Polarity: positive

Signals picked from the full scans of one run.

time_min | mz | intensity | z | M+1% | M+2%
4.91 | 730.083 | 5.8e2 | 1 | 47 | 24
4.91 | 358.111 | 4.7e2 | - | - | -
4.91 | 379.041 | 3.9e2 | 1 | 16 | -
4.91 | 734.079 | 3.5e2 | - | - | -
4.91 | 395.009 | 3.2e2 | - | - | -
4.91 | 436.016 | 2.6e2 | - | - | -
4.91 | 207.413 | 2.4e2 | - | - | -
4.91 | 325.057 | 2.1e2 | - | - | -
4.91 | 531.028 | 2.0e2 | 1 | 28 | 46
4.91 | 435.023 | 1.9e2 | - | - | -
4.92 | 397.002 | 1.0e3 | 1 | 19 | 43
4.92 | 719.113 | 1.6e2 | - | - | -
4.93 | 690.196 | 4.4e2 | 1 | 36 | 14
4.94 | 350.111 | 1.3e3 | - | - | -
4.94 | 178.033 | 6.6e2 | - | - | -
4.94 | 160.042 | 3.3e2 | - | - | -
4.94 | 574.033 | 3.1e2 | - | - | -
4.95 | 114.036 | 4.7e2 | 1 | 12 | 7
4.95 | 351.120 | 2.5e2 | - | - | -
4.95 | 576.029 | 1.8e2 | 1 | 25 | 22
5.03 | 355.115 | 1.5e2 | 1 | 25 | -
5.24 | 520.026 | 2.0e2 | - | - | -
5.25 | 487.124 | 1.7e2 | 1 | 48 | -
5.26 | 783.309 | 2.0e2 | 1 | 46 | -
5.37 | 575.174 | 3.9e2 | 1 | 33 | -
5.66 | 603.281 | 1.7e2 | - | - | -
5.68 | 665.284 | 2.6e2 | 1 | 31 | 11
5.92 | 635.269 | 2.4e2 | 1 | 39 | -
5.97 | 355.116 | 3.5e2 | 1 | 23 | -
5.97 | 337.106 | 2.2e2 | 1 | 28 | -
5.97 | 488.132 | 1.8e2 | 1 | 48 | 12
5.98 | 325.106 | 4.7e2 | 1 | 19 | -
5.98 | 398.166 | 1.9e2 | 1 | 26 | -
5.98 | 459.124 | 1.6e2 | - | - | -
5.99 | 534.040 | 4.1e2 | 1 | 21 | 48
5.99 | 236.113 | 4.0e2 | - | - | -
5.99 | 454.087 | 1.6e2 | 1 | 19 | -
6.09 | 543.204 | 2.5e2 | 1 | 29 | -
6.22 | 342.262 | 1.7e2 | 1 | 26 | -
6.32 | 397.041 | 4.8e2 | 1 | 22 | 42
6.33 | 543.205 | 4.5e2 | 1 | 25 | 8
6.33 | 525.195 | 3.7e2 | 1 | 33 | -
6.33 | 599.131 | 1.9e2 | - | - | -
6.33 | 191.143 | 1.5e2 | - | - | -
6.35 | 693.280 | 1.5e2 | 1 | 48 | -
6.57 | 397.042 | 2.2e2 | - | - | -
7.09 | 163.038 | 4.0e2 | - | - | -
7.45 | 221.175 | 2.3e2 | 1 | 16 | -
7.46 | 220.168 | 4.8e2 | - | - | -
7.46 | 277.238 | 2.8e2 | 1 | 27 | -
7.52 | 220.082 | 2.0e2 | 1 | 16 | 10
7.59 | 115.965 | 2.7e2 | - | - | -
8.01 | 521.114 | 2.6e2 | 1 | 22 | 43
8.01 | 408.989 | 1.8e2 | 1 | 17 | 43
8.17 | 477.225 | 1.9e3 | 1 | 35 | 41
8.32 | 234.095 | 7.2e2 | - | - | -
8.57 | 220.169 | 1.4e2 | - | - | -
9.23 | 288.288 | 2.3e2 | 1 | 24 | -
9.74 | 209.189 | 1.5e2 | 1 | 23 | -
10.06 | 253.215 | 1.8e2 | 1 | 20 | -
10.95 | 456.672 | 2.4e2 | 2 | 62 | -
11.20 | 520.338 | 1.5e2 | 1 | 34 | -
11.53 | 143.960 | 1.7e2 | - | - | -
11.53 | 100.508 | 4.4e2 | - | - | -
11.90 | 496.338 | 1.9e2 | 1 | 31 | -
12.13 | 689.259 | 2.9e2 | - | - | -
12.13 | 655.273 | 1.8e2 | - | - | -
12.15 | 673.249 | 4.9e2 | - | - | -
12.15 | 675.229 | 3.1e2 | 1 | 49 | 29
12.16 | 657.226 | 6.5e2 | 1 | 54 | 37
12.16 | 690.246 | 1.6e2 | - | - | -
12.16 | 691.229 | 1.6e2 | 1 | 48 | 33
12.17 | 637.265 | 1.8e2 | - | - | -
12.17 | 721.234 | 1.4e2 | - | - | -
12.18 | 689.254 | 2.8e2 | - | - | -
12.18 | 674.242 | 2.8e2 | - | - | -
12.24 | 690.255 | 1.4e2 | - | - | -
12.41 | 675.238 | 2.0e2 | - | - | -
12.41 | 671.269 | 1.4e2 | - | - | -
12.41 | 689.262 | 2.6e2 | - | - | -
12.48 | 639.278 | 4.9e2 | - | - | -
12.49 | 674.253 | 2.1e2 | - | - | -
12.51 | 655.273 | 1.8e2 | - | - | -
12.52 | 638.272 | 2.2e2 | - | - | -
12.54 | 637.258 | 1.6e2 | - | - | -
12.68 | 149.023 | 2.4e2 | 1 | 12 | -
12.70 | 529.351 | 1.6e2 | 1 | 44 | 24
12.81 | 828.510 | 1.5e2 | 1 | 61 | 26
12.85 | 833.463 | 1.7e2 | - | - | -
12.96 | 111.017 | 4.7e2 | - | - | -
12.96 | 112.016 | 2.2e2 | - | - | -
13.07 | 597.411 | 1.4e2 | - | - | -
13.18 | 353.266 | 1.4e2 | - | - | -
13.23 | 638.271 | 1.9e2 | - | - | -
13.25 | 637.265 | 1.5e2 | - | - | -
13.26 | 640.285 | 3.0e2 | - | - | -
13.28 | 655.275 | 3.8e2 | - | - | -
13.35 | 656.280 | 2.1e2 | - | - | -
13.39 | 673.284 | 2.5e2 | - | - | -
13.49 | 559.396 | 1.6e2 | 1 | 42 | -
13.50 | 470.206 | 2.7e2 | 2 | 53 | -
13.50 | 657.288 | 3.2e2 | - | - | -
13.50 | 541.387 | 2.4e2 | - | - | -
13.50 | 689.282 | 1.9e2 | 1 | 47 | -
13.50 | 559.399 | 1.6e2 | - | - | -
13.50 | 671.274 | 1.6e2 | - | - | -
13.51 | 471.204 | 1.4e2 | 2 | 47 | -
13.54 | 376.164 | 1.6e2 | 1 | 28 | -
13.55 | 658.293 | 1.6e2 | - | - | -
13.55 | 693.420 | 1.5e2 | 1 | 48 | -
13.56 | 375.164 | 3.0e2 | - | - | -
13.56 | 513.354 | 9.2e2 | 1 | 36 | -
13.56 | 531.366 | 4.5e2 | 1 | 39 | 11
13.56 | 715.401 | 3.8e2 | - | - | -
13.56 | 469.277 | 3.0e2 | 1 | 23 | -
13.58 | 607.254 | 3.4e2 | 1 | 42 | -
13.58 | 615.409 | 1.4e2 | - | - | -
13.60 | 716.405 | 1.8e2 | 1 | 38 | -
13.65 | 861.494 | 1.9e2 | - | - | -
13.95 | 671.294 | 1.5e2 | - | - | -
14.06 | 605.368 | 2.7e2 | 1 | 46 | -
14.06 | 777.477 | 1.4e2 | 1 | 50 | -
14.07 | 812.515 | 5.1e2 | 1 | 56 | 17
14.07 | 759.462 | 1.7e2 | - | - | -
14.08 | 817.468 | 6.7e2 | 1 | 45 | 17
14.08 | 461.323 | 2.8e2 | 1 | 31 | -
14.09 | 801.477 | 4.1e2 | 1 | 48 | -
14.09 | 623.378 | 1.9e2 | 1 | 38 | -
14.10 | 469.278 | 2.0e2 | - | - | -
14.11 | 582.421 | 1.9e2 | - | - | -
14.12 | 627.460 | 1.6e2 | - | - | -
14.12 | 513.241 | 1.5e2 | 2 | 55 | -
14.14 | 581.410 | 5.1e2 | 1 | 57 | -
14.14 | 597.403 | 2.6e2 | - | - | -
14.15 | 615.408 | 5.9e2 | - | - | -
14.15 | 418.200 | 1.7e2 | - | - | -
14.16 | 617.417 | 6.7e2 | 1 | 41 | -
14.16 | 602.427 | 6.0e2 | 1 | 26 | -
14.16 | 616.411 | 5.9e2 | - | - | -
14.16 | 761.480 | 1.9e2 | - | - | -
14.16 | 599.410 | 1.7e3 | - | - | -
14.16 | 583.414 | 7.0e2 | 1 | 46 | 14
14.16 | 796.523 | 2.2e2 | - | - | -
14.16 | 743.472 | 1.9e2 | 1 | 53 | -
14.18 | 600.410 | 4.4e3 | 1 | 49 | -
14.18 | 565.403 | 2.3e2 | - | - | -
14.18 | 672.425 | 1.4e2 | - | - | -
14.19 | 796.517 | 2.3e2 | - | - | -
14.20 | 633.413 | 6.1e2 | 1 | 50 | -
14.20 | 501.355 | 3.3e2 | - | - | -
14.21 | 317.210 | 1.8e2 | 1 | 25 | -
14.21 | 663.411 | 1.5e2 | 1 | 46 | -
14.22 | 598.403 | 1.7e2 | - | - | -
14.23 | 645.402 | 1.5e2 | - | - | -
14.26 | 487.341 | 2.8e2 | - | - | -
14.27 | 383.256 | 2.3e2 | - | - | -
14.32 | 573.393 | 1.5e2 | - | - | -
14.36 | 655.275 | 5.3e2 | 1 | 46 | 18
14.36 | 818.469 | 1.9e2 | - | - | -
14.38 | 653.261 | 3.3e2 | 1 | 63 | -
14.40 | 515.370 | 1.6e2 | - | - | -
14.54 | 597.412 | 3.8e2 | 1 | 48 | -
14.55 | 600.419 | 3.2e2 | - | - | -
14.56 | 617.420 | 3.1e2 | - | - | -
14.58 | 581.412 | 1.5e2 | 1 | 47 | -
14.60 | 616.417 | 2.4e2 | - | - | -
14.60 | 601.423 | 1.7e2 | - | - | -
14.62 | 616.415 | 2.6e2 | - | - | -
14.65 | 222.183 | 1.6e2 | - | - | -
14.65 | 618.424 | 1.4e2 | 1 | 37 | -
14.66 | 601.428 | 1.7e2 | - | - | -
14.68 | 292.229 | 1.8e2 | 1 | 24 | -
14.69 | 277.241 | 2.6e2 | - | - | -
14.70 | 263.252 | 1.8e3 | - | - | -
14.70 | 262.636 | 1.1e3 | - | - | -
14.70 | 262.718 | 9.0e2 | - | - | -
14.70 | 220.165 | 8.6e2 | - | - | -
14.70 | 743.435 | 5.9e2 | 1 | 44 | 19
14.70 | 541.386 | 5.7e2 | 1 | 41 | 10
14.70 | 262.498 | 4.8e2 | - | - | -
14.70 | 559.397 | 3.9e2 | 1 | 37 | 11
14.70 | 261.243 | 3.8e2 | - | - | -
14.70 | 221.174 | 3.7e2 | - | - | -
14.73 | 799.460 | 4.4e2 | - | - | -
14.73 | 615.415 | 3.2e2 | - | - | -
14.73 | 794.502 | 1.7e2 | - | - | -
14.74 | 759.433 | 1.5e2 | - | - | -
14.76 | 264.264 | 2.2e2 | - | - | -
14.76 | 800.465 | 2.1e2 | - | - | -
14.80 | 283.285 | 1.4e2 | 1 | 18 | -
14.83 | 282.276 | 6.8e2 | 1 | 25 | -
14.92 | 845.505 | 2.5e2 | - | - | -
14.94 | 627.469 | 2.0e2 | - | - | -
14.95 | 986.604 | 6.3e2 | 1 | 58 | 24
14.95 | 643.257 | 2.6e2 | 1 | 43 | 14
14.95 | 504.238 | 1.9e2 | 2 | 60 | -
14.96 | 771.504 | 2.3e2 | 1 | 53 | -
14.96 | 677.201 | 1.4e2 | 1 | 44 | 45
14.97 | 621.213 | 1.3e4 | - | - | -
14.98 | 529.387 | 4.3e2 | 1 | 34 | -
14.98 | 639.281 | 2.8e2 | 1 | 37 | -
14.98 | 685.255 | 2.0e2 | 1 | 61 | -
14.98 | 993.564 | 1.9e2 | - | - | -
14.98 | 652.255 | 1.8e2 | - | - | -
14.98 | 1263.520 | 1.5e2 | 1 | 86 | -
14.99 | 671.272 | 7.1e2 | 1 | 38 | -
14.99 | 703.266 | 3.2e2 | - | - | -
14.99 | 689.283 | 2.5e2 | 1 | 38 | -
15.00 | 669.257 | 9.7e2 | 1 | 47 | -
15.00 | 687.269 | 6.4e2 | 1 | 40 | -
15.00 | 1257.531 | 4.6e2 | - | - | -
15.00 | 694.291 | 2.2e2 | 1 | 45 | -
15.00 | 708.272 | 1.4e2 | - | - | -
15.01 | 1241.517 | 1.3e4 | 1 | 73 | 24
15.01 | 655.277 | 6.5e2 | 1 | 36 | -
15.01 | 1259.539 | 1.6e2 | - | - | -
15.02 | 1399.755 | 3.1e2 | 1 | 87 | -
15.02 | 619.254 | 2.4e2 | - | - | -
15.02 | 409.196 | 1.5e2 | 2 | 50 | -
15.03 | 622.248 | 1.2e4 | - | - | -
15.03 | 621.998 | 7.7e3 | - | - | -
15.03 | 621.857 | 6.5e3 | 1 | 2 | -
15.03 | 620.255 | 4.0e3 | - | - | -
15.03 | 623.275 | 3.2e3 | - | - | -
15.03 | 621.645 | 2.0e3 | - | - | -
15.03 | 637.266 | 1.1e3 | 1 | 40 | -
15.03 | 653.261 | 1.1e3 | 1 | 47 | -
15.03 | 991.559 | 9.7e2 | 1 | 55 | 20
15.03 | 636.260 | 4.7e2 | - | - | -
15.03 | 635.253 | 4.2e2 | - | - | -
15.03 | 622.989 | 2.4e2 | - | - | -
15.03 | 513.356 | 2.2e2 | 1 | 33 | -
15.03 | 663.415 | 1.8e2 | 1 | 40 | 18
15.03 | 1007.535 | 1.7e2 | - | - | -
15.03 | 651.250 | 1.5e2 | - | - | -
15.04 | 501.354 | 1.2e3 | 1 | 33 | 11
15.04 | 743.475 | 6.8e2 | 1 | 47 | -
15.04 | 581.418 | 6.7e2 | 1 | 41 | -
15.04 | 824.551 | 3.7e2 | - | - | -
15.04 | 817.452 | 3.0e2 | 1 | 50 | -
15.04 | 803.485 | 2.4e2 | - | - | -
15.04 | 112.016 | 1.8e2 | - | - | -
15.04 | 789.477 | 1.4e2 | - | - | -
15.04 | 796.520 | 1.3e3 | 1 | 45 | 18
15.04 | 599.425 | 7.7e2 | - | - | -
15.04 | 1240.528 | 3.7e2 | - | - | -
15.04 | 1258.534 | 3.6e2 | - | - | -
15.04 | 761.486 | 3.4e2 | 1 | 46 | 17
15.04 | 645.405 | 2.2e2 | 1 | 40 | -
15.04 | 541.388 | 1.6e2 | 1 | 46 | -
15.05 | 811.534 | 2.0e2 | 1 | 51 | -
15.08 | 600.426 | 4.4e2 | 1 | 41 | 14
15.09 | 801.473 | 1.8e3 | 1 | 44 | -
15.09 | 810.535 | 3.8e2 | - | - | -
15.09 | 615.419 | 2.1e2 | - | - | -
15.11 | 597.414 | 1.7e2 | 1 | 51 | -
15.12 | 611.465 | 8.7e2 | 1 | 41 | 12
15.12 | 773.519 | 2.3e2 | 1 | 54 | -
15.13 | 799.464 | 6.0e2 | 1 | 51 | -
15.13 | 794.519 | 5.2e2 | 1 | 49 | -
15.13 | 975.567 | 4.6e2 | 1 | 56 | 20
15.14 | 792.479 | 1.5e2 | - | - | -
15.15 | 583.430 | 2.9e3 | 1 | 43 | 11
15.15 | 785.479 | 2.1e3 | 1 | 47 | 15
15.15 | 745.487 | 1.0e3 | 1 | 49 | 15
15.15 | 780.524 | 3.8e2 | 1 | 46 | 21
15.15 | 727.477 | 3.4e2 | 1 | 50 | 19
15.15 | 759.432 | 2.2e2 | 1 | 42 | -
15.15 | 402.197 | 1.4e2 | 2 | 45 | -
15.15 | 401.199 | 2.3e2 | 2 | 55 | -
15.15 | 687.288 | 2.0e2 | - | - | -
15.18 | 845.499 | 5.4e2 | 1 | 48 | 20
15.18 | 624.285 | 4.1e2 | - | - | -
15.18 | 825.555 | 1.7e2 | - | - | -
15.19 | 829.508 | 7.4e2 | 1 | 50 | 17
15.19 | 840.546 | 3.7e2 | 1 | 50 | 22
15.20 | 789.512 | 1.6e2 | 1 | 46 | -
15.20 | 669.289 | 1.5e3 | 1 | 41 | 17
15.20 | 668.284 | 3.1e2 | - | - | -
15.20 | 627.464 | 3.1e2 | 1 | 45 | -
15.21 | 968.593 | 2.0e2 | 1 | 65 | -
15.23 | 589.241 | 1.6e3 | 1 | 46 | -
15.23 | 702.470 | 1.5e2 | - | - | -
15.24 | 609.451 | 6.6e2 | 1 | 44 | -
15.24 | 973.550 | 6.4e2 | 1 | 53 | -
15.24 | 515.356 | 1.8e2 | - | - | -
15.24 | 519.377 | 1.6e2 | - | - | -
15.25 | 581.415 | 2.9e3 | 1 | 41 | -
15.25 | 792.519 | 3.1e2 | 1 | 47 | -
15.25 | 806.539 | 2.9e2 | 1 | 59 | -
15.25 | 861.538 | 2.3e2 | 1 | 77 | -
15.25 | 645.403 | 1.8e2 | - | - | -
15.25 | 717.402 | 1.6e2 | - | - | -
15.25 | 555.366 | 1.4e2 | - | - | -
15.25 | 819.441 | 1.4e2 | - | - | -
15.26 | 783.462 | 3.1e3 | 1 | 44 | -
15.26 | 761.482 | 8.1e2 | 1 | 48 | 17
15.26 | 778.509 | 7.1e2 | 1 | 50 | -
15.26 | 803.480 | 2.8e2 | 1 | 49 | 24
15.26 | 789.463 | 2.7e2 | - | - | -
15.26 | 591.251 | 2.7e2 | - | - | -
15.26 | 818.448 | 1.9e2 | 1 | 65 | -
15.26 | 767.491 | 1.8e2 | 1 | 46 | -
15.26 | 796.519 | 1.7e3 | 1 | 46 | 20
15.26 | 599.428 | 1.1e3 | 1 | 50 | 17
15.26 | 799.447 | 4.6e2 | 1 | 49 | -
15.26 | 743.473 | 3.6e2 | 1 | 54 | -
15.26 | 625.269 | 3.0e2 | 1 | 41 | 28
15.26 | 641.265 | 2.3e2 | 1 | 49 | -
15.26 | 409.197 | 2.1e2 | 2 | 48 | -
15.26 | 770.465 | 1.5e2 | - | - | -
15.26 | 822.532 | 1.4e2 | - | - | -
15.27 | 593.256 | 9.1e3 | - | - | -
15.27 | 594.275 | 4.8e3 | 1 | 23 | 4
15.27 | 592.264 | 2.1e3 | - | - | -
15.27 | 801.473 | 1.7e3 | - | - | -
15.27 | 501.356 | 5.3e2 | 1 | 31 | -
15.27 | 657.263 | 2.3e2 | 1 | 48 | -
15.27 | 757.411 | 1.7e2 | - | - | -
15.28 | 817.448 | 3.9e2 | - | - | -
15.30 | 802.478 | 8.5e2 | - | - | -
15.30 | 791.423 | 1.6e2 | - | - | -
15.37 | 785.478 | 8.6e2 | 1 | 55 | -
15.37 | 810.535 | 1.1e3 | 1 | 50 | 18
15.37 | 794.510 | 2.0e2 | 1 | 46 | -
15.38 | 815.490 | 2.0e3 | 1 | 48 | 17
15.38 | 799.468 | 3.2e2 | - | - | -
15.38 | 831.469 | 2.4e2 | 1 | 49 | 25
15.38 | 613.446 | 1.6e2 | 1 | 41 | -
15.38 | 838.564 | 1.5e2 | 1 | 56 | 35
15.39 | 746.482 | 1.4e2 | - | - | -
15.41 | 780.524 | 1.9e2 | 1 | 47 | -
15.41 | 828.494 | 1.7e2 | 1 | 60 | -
15.41 | 800.474 | 1.6e2 | - | - | -
15.44 | 271.273 | 2.6e2 | - | - | -
15.45 | 778.508 | 2.6e2 | 1 | 46 | -
15.45 | 822.529 | 2.0e2 | - | - | -
15.46 | 783.463 | 1.2e3 | 1 | 49 | -
15.49 | 803.487 | 1.5e2 | 1 | 59 | -
15.55 | 600.417 | 6.2e2 | - | - | -
15.55 | 317.209 | 2.5e2 | 1 | 25 | -
15.55 | 181.122 | 1.7e2 | 1 | 19 | -
15.56 | 599.413 | 3.5e2 | - | - | -
15.56 | 383.256 | 2.5e2 | 1 | 25 | -
15.57 | 616.410 | 1.9e2 | - | - | -
15.58 | 617.419 | 6.4e2 | 1 | 46 | 12
15.58 | 615.404 | 2.2e2 | - | - | -
15.59 | 601.423 | 3.7e2 | 1 | 31 | -
15.59 | 633.415 | 2.3e2 | 1 | 50 | 22
15.60 | 822.535 | 1.7e2 | - | - | -
15.62 | 827.494 | 3.4e2 | 1 | 53 | -
15.66 | 798.534 | 9.6e2 | 1 | 46 | 15
15.66 | 819.466 | 2.1e2 | 1 | 57 | -
15.67 | 669.287 | 2.1e3 | 1 | 40 | 13
15.67 | 803.490 | 1.2e3 | 1 | 51 | 20
15.67 | 503.372 | 2.0e2 | 1 | 39 | -
15.69 | 668.282 | 7.3e2 | - | - | -
15.70 | 801.484 | 1.9e2 | 1 | 47 | -
15.75 | 637.263 | 1.9e3 | 1 | 41 | 16
15.75 | 636.262 | 1.8e2 | - | - | -
15.76 | 787.495 | 4.0e2 | 1 | 51 | -
15.76 | 585.449 | 3.9e2 | 1 | 36 | 16
15.77 | 747.501 | 1.4e2 | 1 | 58 | -
15.80 | 743.434 | 2.9e2 | - | - | -
15.81 | 829.504 | 3.3e3 | 1 | 48 | 14
15.81 | 852.582 | 3.5e2 | 1 | 51 | 21
15.81 | 803.462 | 3.1e2 | 1 | 57 | -
15.81 | 772.503 | 2.5e2 | - | - | -
15.81 | 691.434 | 2.0e2 | - | - | -
15.81 | 753.476 | 1.8e2 | 1 | 54 | -
15.81 | 757.411 | 1.8e2 | - | - | -
15.81 | 752.447 | 1.6e2 | - | - | -
15.82 | 824.548 | 3.0e3 | 1 | 51 | 16
15.82 | 845.483 | 5.6e2 | 1 | 52 | -
15.82 | 771.504 | 5.0e2 | 1 | 41 | -
15.82 | 798.499 | 3.1e2 | 1 | 44 | -
15.82 | 673.430 | 2.5e2 | 1 | 50 | 20
15.82 | 758.447 | 2.1e2 | - | - | -
15.82 | 813.531 | 2.0e2 | - | - | -
15.82 | 763.432 | 1.8e2 | - | - | -
15.82 | 691.443 | 1.7e2 | 1 | 49 | -
15.83 | 529.386 | 8.3e2 | 1 | 38 | -
15.83 | 609.451 | 4.8e2 | 1 | 40 | -
15.83 | 627.462 | 4.3e2 | 1 | 43 | 20
15.83 | 789.515 | 2.3e2 | 1 | 63 | 29
15.83 | 838.559 | 2.1e2 | 1 | 55 | 38
15.83 | 649.398 | 1.6e2 | 1 | 48 | -
15.83 | 759.439 | 1.5e2 | - | - | -
15.84 | 541.386 | 1.8e2 | - | - | -
15.85 | 600.421 | 1.5e2 | - | - | -
15.86 | 827.502 | 4.1e2 | 1 | 46 | -
15.88 | 583.430 | 3.1e2 | 1 | 45 | -
15.88 | 822.535 | 2.4e2 | 1 | 44 | -
15.89 | 785.478 | 4.2e2 | 1 | 52 | -
15.89 | 780.523 | 1.7e2 | 1 | 57 | 42
15.91 | 803.481 | 1.5e2 | - | - | -
15.92 | 669.260 | 2.0e2 | 1 | 37 | 33
15.92 | 636.261 | 1.6e2 | - | - | -
15.92 | 815.516 | 1.5e2 | 1 | 45 | -
15.92 | 830.496 | 1.5e2 | - | - | -
